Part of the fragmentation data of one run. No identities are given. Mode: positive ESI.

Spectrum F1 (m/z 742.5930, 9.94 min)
740.566 -- 1000
236.150 -- 395
612.449 -- 381
474.377 -- 326
724.571 -- 273
706.565 -- 260
446.344 -- 179
722.554 -- 172
708.569 -- 157
456.364 -- 156
475.383 -- 142
613.448 -- 137
725.572 -- 117
723.568 -- 98

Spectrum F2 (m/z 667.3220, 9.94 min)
667.313 -- 1000
566.287 -- 441
551.264 -- 275
479.244 -- 236
507.276 -- 219
567.286 -- 165
565.279 -- 154
537.249 -- 91
508.274 -- 87
362.920 -- 85
552.260 -- 79
568.297 -- 69
502.231 -- 67
665.302 -- 65

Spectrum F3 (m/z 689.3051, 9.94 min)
587.264 -- 1000
584.245 -- 686
589.274 -- 577
588.267 -- 429
529.257 -- 410
566.284 -- 376
565.279 -- 332
530.271 -- 235
687.516 -- 222
151.132 -- 219
502.225 -- 219
501.230 -- 210
523.204 -- 201
586.247 -- 197

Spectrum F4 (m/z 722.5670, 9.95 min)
722.558 -- 1000
474.378 -- 858
236.147 -- 542
706.563 -- 494
708.571 -- 481
719.812 -- 337
468.324 -- 287
720.542 -- 233
456.367 -- 215
450.321 -- 190
707.562 -- 167
475.377 -- 157
469.325 -- 134
719.519 -- 128

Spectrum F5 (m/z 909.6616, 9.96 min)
909.649 -- 1000
905.703 -- 27
731.526 -- 17
770.850 -- 17
634.878 -- 17
226.951 -- 16
702.871 -- 16
839.470 -- 15
907.709 -- 15
773.547 -- 14
563.521 -- 12
636.874 -- 12
904.620 -- 12
525.227 -- 12

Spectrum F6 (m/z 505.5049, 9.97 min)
256.267 -- 1000
256.298 -- 802
298.970 -- 583
226.947 -- 552
134.961 -- 531
105.068 -- 521
244.049 -- 500
135.116 -- 490
474.807 -- 490
284.298 -- 479
270.316 -- 469
298.316 -- 469
375.708 -- 469
371.155 -- 458

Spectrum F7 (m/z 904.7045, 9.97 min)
226.951 -- 1000
563.498 -- 840
158.964 -- 526
312.297 -- 513
362.930 -- 500
194.120 -- 417
294.943 -- 391
670.205 -- 372
390.246 -- 340
420.263 -- 340
810.531 -- 333
225.133 -- 314
467.537 -- 314
207.078 -- 301

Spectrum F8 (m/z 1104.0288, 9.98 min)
563.500 -- 1000
564.504 -- 373
565.504 -- 131

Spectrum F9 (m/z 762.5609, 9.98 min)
474.376 -- 1000
236.149 -- 550
748.573 -- 487
732.576 -- 311
762.566 -- 234
640.476 -- 212
547.361 -- 202
456.367 -- 168
749.580 -- 154
641.472 -- 138
510.351 -- 118
638.497 -- 115
733.577 -- 115
680.513 -- 114

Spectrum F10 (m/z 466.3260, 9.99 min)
466.319 -- 1000
378.231 -- 57
160.078 -- 55
192.013 -- 50
309.847 -- 48
330.664 -- 48
340.778 -- 48
242.286 -- 46
298.219 -- 44
270.315 -- 43
425.201 -- 42
455.332 -- 41
177.130 -- 40
269.302 -- 40

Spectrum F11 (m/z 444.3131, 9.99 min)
442.447 -- 1000
441.271 -- 480
307.173 -- 456
226.956 -- 424
441.308 -- 416
134.991 -- 400
433.323 -- 392
133.081 -- 376
254.962 -- 360
442.343 -- 360
144.075 -- 352
158.964 -- 344
162.900 -- 344
383.154 -- 344

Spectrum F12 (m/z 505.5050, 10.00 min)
320.866 -- 1000
487.487 -- 771
502.411 -- 747
437.218 -- 675
167.072 -- 651
403.390 -- 651
440.140 -- 639
256.298 -- 591
503.460 -- 591
252.866 -- 566
256.259 -- 566
505.507 -- 566
137.133 -- 554
234.223 -- 554

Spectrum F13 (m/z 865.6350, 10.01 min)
184.075 -- 1000
861.669 -- 949
226.952 -- 890
862.604 -- 813
863.540 -- 788
579.272 -- 593
862.666 -- 534
863.588 -- 526
144.099 -- 508
848.014 -- 492
157.108 -- 474
630.411 -- 474
863.735 -- 474
151.056 -- 458

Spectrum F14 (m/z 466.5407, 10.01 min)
466.534 -- 1000
214.253 -- 54
464.388 -- 29
165.092 -- 24
297.814 -- 23
190.999 -- 22
268.307 -- 22
304.094 -- 22
271.770 -- 21
396.180 -- 21
409.460 -- 21
318.066 -- 21
265.777 -- 20
258.092 -- 20

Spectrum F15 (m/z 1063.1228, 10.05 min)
522.596 -- 1000
523.600 -- 333
524.605 -- 110
1059.702 -- 74
427.902 -- 69
521.069 -- 59
563.505 -- 50
564.495 -- 50
589.385 -- 50
788.591 -- 50
422.354 -- 47
206.080 -- 46
244.923 -- 46
447.898 -- 46

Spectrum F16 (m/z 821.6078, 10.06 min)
821.599 -- 1000
817.509 -- 14
184.074 -- 14
474.379 -- 14
818.640 -- 13
476.401 -- 13
819.604 -- 13
637.458 -- 12
521.618 -- 11
734.530 -- 11
748.583 -- 11
226.959 -- 10
563.494 -- 10
819.701 -- 10

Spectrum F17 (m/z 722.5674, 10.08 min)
708.580 -- 1000
474.380 -- 899
236.149 -- 683
470.349 -- 591
709.576 -- 412
475.381 -- 401
722.564 -- 317
452.346 -- 292
446.347 -- 282
706.556 -- 262
456.368 -- 194
719.817 -- 194
707.557 -- 181
447.348 -- 169

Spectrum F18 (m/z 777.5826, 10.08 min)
777.571 -- 1000
774.583 -- 135
184.074 -- 89
756.576 -- 79
758.581 -- 63
686.503 -- 52
775.586 -- 44
757.585 -- 42
474.383 -- 38
774.877 -- 38
773.584 -- 37
742.587 -- 32
759.588 -- 31
226.952 -- 26

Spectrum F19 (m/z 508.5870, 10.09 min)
508.581 -- 1000
256.261 -- 96
256.305 -- 92
506.418 -- 87
264.012 -- 75
506.473 -- 63
386.110 -- 61
446.333 -- 57
475.750 -- 56
500.359 -- 56
372.164 -- 55
456.460 -- 55
505.337 -- 55
279.928 -- 53

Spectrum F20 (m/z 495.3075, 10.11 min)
226.951 -- 1000
492.551 -- 885
493.552 -- 502
493.347 -- 304
493.474 -- 300
288.922 -- 281
483.064 -- 277
489.942 -- 273
475.322 -- 269
362.922 -- 257
493.676 -- 241
195.219 -- 237
309.329 -- 225

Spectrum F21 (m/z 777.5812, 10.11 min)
774.584 -- 1000
184.074 -- 841
756.574 -- 807
413.266 -- 724
226.950 -- 697
236.148 -- 662
758.594 -- 655
773.579 -- 627
775.576 -- 579
460.402 -- 517
305.170 -- 497
156.104 -- 490
474.378 -- 462
759.591 -- 462

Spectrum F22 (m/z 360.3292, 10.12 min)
226.950 -- 1000
317.098 -- 478
208.142 -- 469
339.201 -- 415
262.120 -- 405
305.157 -- 405
233.167 -- 397
104.964 -- 360
158.969 -- 342
299.172 -- 342
164.081 -- 324
284.923 -- 324
358.373 -- 324

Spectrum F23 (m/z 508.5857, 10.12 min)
270.312 -- 1000
505.413 -- 912
506.345 -- 912
241.092 -- 853
504.676 -- 720
475.375 -- 691
360.314 -- 677
373.712 -- 677
257.306 -- 662
362.203 -- 662
493.800 -- 662
271.334 -- 647
373.216 -- 647
506.468 -- 647

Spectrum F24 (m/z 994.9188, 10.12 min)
522.596 -- 1000
523.600 -- 483
518.375 -- 106
524.606 -- 78
473.311 -- 53
519.374 -- 43
418.254 -- 42

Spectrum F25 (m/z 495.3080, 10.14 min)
495.301 -- 1000
226.950 -- 15
360.328 -- 13
492.548 -- 13
493.552 -- 10
493.427 -- 9
493.351 -- 6
158.962 -- 6
362.934 -- 6
334.857 -- 5

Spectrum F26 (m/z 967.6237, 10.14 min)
495.301 -- 1000
496.301 -- 298
494.568 -- 142
497.307 -- 90

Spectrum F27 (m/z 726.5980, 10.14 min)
708.577 -- 1000
474.379 -- 604
709.578 -- 386
236.149 -- 258
724.575 -- 258
470.348 -- 249
723.561 -- 147
456.367 -- 146
475.382 -- 136
722.556 -- 124
452.344 -- 117
710.584 -- 114
471.351 -- 91
162.115 -- 79

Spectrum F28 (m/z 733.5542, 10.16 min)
733.547 -- 1000
263.125 -- 16
731.575 -- 15
729.586 -- 15
184.072 -- 14
393.299 -- 14
730.569 -- 14
485.751 -- 13
631.431 -- 12
730.246 -- 12
339.220 -- 12
717.559 -- 12
675.534 -- 12
452.301 -- 11

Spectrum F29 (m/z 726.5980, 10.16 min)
708.579 -- 1000
726.590 -- 917
474.381 -- 896
709.581 -- 862
236.149 -- 589
724.573 -- 500
470.350 -- 434
475.382 -- 302
723.562 -- 228
710.586 -- 223
456.365 -- 158
685.438 -- 152
514.375 -- 133
686.429 -- 130

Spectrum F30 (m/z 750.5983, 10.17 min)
732.580 -- 1000
748.574 -- 583
733.578 -- 551
474.384 -- 539
413.268 -- 359
475.380 -- 298
236.151 -- 256
734.588 -- 230
661.504 -- 222
494.350 -- 175
736.639 -- 156
456.365 -- 141
735.596 -- 125
414.272 -- 124

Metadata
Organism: Cyanobacteria
MS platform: maXis
Preparation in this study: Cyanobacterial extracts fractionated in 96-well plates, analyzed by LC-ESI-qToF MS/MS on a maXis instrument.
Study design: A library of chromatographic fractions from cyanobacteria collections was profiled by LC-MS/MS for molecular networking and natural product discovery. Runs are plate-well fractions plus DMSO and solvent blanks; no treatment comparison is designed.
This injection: method: LC-ESI-qToF MS/MS, maXis
Study: Cyanobacteria
